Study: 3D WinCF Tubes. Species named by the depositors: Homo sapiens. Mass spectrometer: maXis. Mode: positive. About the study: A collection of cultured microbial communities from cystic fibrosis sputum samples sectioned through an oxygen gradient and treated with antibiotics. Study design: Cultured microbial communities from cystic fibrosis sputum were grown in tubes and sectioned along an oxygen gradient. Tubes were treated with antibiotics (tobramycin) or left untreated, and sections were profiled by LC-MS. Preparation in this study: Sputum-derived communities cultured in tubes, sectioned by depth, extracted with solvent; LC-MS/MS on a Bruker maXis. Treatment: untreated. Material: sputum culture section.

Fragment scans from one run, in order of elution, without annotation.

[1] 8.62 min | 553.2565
140.066; 21
151.073; 12
178.109; 13
196.072; 14
255.156; 13
264.266; 14
277.106; 13
285.162; 13
402.487; 14
553.255; 100

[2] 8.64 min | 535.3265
119.083; 13
184.067; 19
213.074; 17
252.307; 12
379.287; 13
422.220; 22
423.202; 20
425.211; 14
478.281; 12
535.327; 100

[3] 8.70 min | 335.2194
122.018; 20
124.036; 12
141.893; 15
168.026; 100
170.996; 12
189.035; 13
223.142; 13
224.131; 38
230.145; 12
240.256; 14

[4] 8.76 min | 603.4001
234.109; 36
325.208; 41
335.218; 22
362.217; 25
409.267; 30
431.249; 23
491.272; 32
521.399; 31
543.375; 43
603.394; 100

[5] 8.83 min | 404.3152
95.065; 15
120.075; 100
121.078; 18
143.082; 15
179.130; 17
184.072; 40
195.086; 16
264.266; 17
360.200; 16
360.328; 17

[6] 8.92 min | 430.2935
93.060; 6
120.076; 11
123.080; 8
149.056; 30
167.070; 6
195.060; 9
318.166; 40
319.169; 18
320.174; 7
430.294; 100

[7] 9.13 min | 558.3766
189.088; 19
233.074; 28
237.080; 29
239.090; 45
256.088; 19
279.087; 67
446.253; 33
447.255; 23
449.216; 55
558.380; 100

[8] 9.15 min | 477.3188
168.088; 10
178.165; 10
193.074; 11
251.047; 14
253.070; 13
365.193; 55
367.201; 10
434.335; 11
475.300; 16
477.318; 100

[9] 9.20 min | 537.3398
165.051; 24
181.048; 20
195.063; 23
208.133; 20
213.074; 75
236.125; 24
254.135; 33
425.211; 24
535.320; 45
537.341; 100

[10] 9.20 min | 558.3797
211.100; 18
237.071; 24
239.089; 32
334.126; 17
336.141; 16
446.251; 68
447.246; 22
448.266; 25
449.266; 25
558.377; 100

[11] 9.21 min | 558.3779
221.078; 13
237.073; 22
239.091; 31
240.091; 13
316.114; 20
334.120; 26
446.250; 47
447.252; 21
448.271; 39
558.375; 100

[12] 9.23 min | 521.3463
110.066; 35
148.868; 20
184.075; 22
197.077; 24
252.128; 21
305.167; 35
337.072; 20
349.198; 28
409.216; 24
521.343; 100
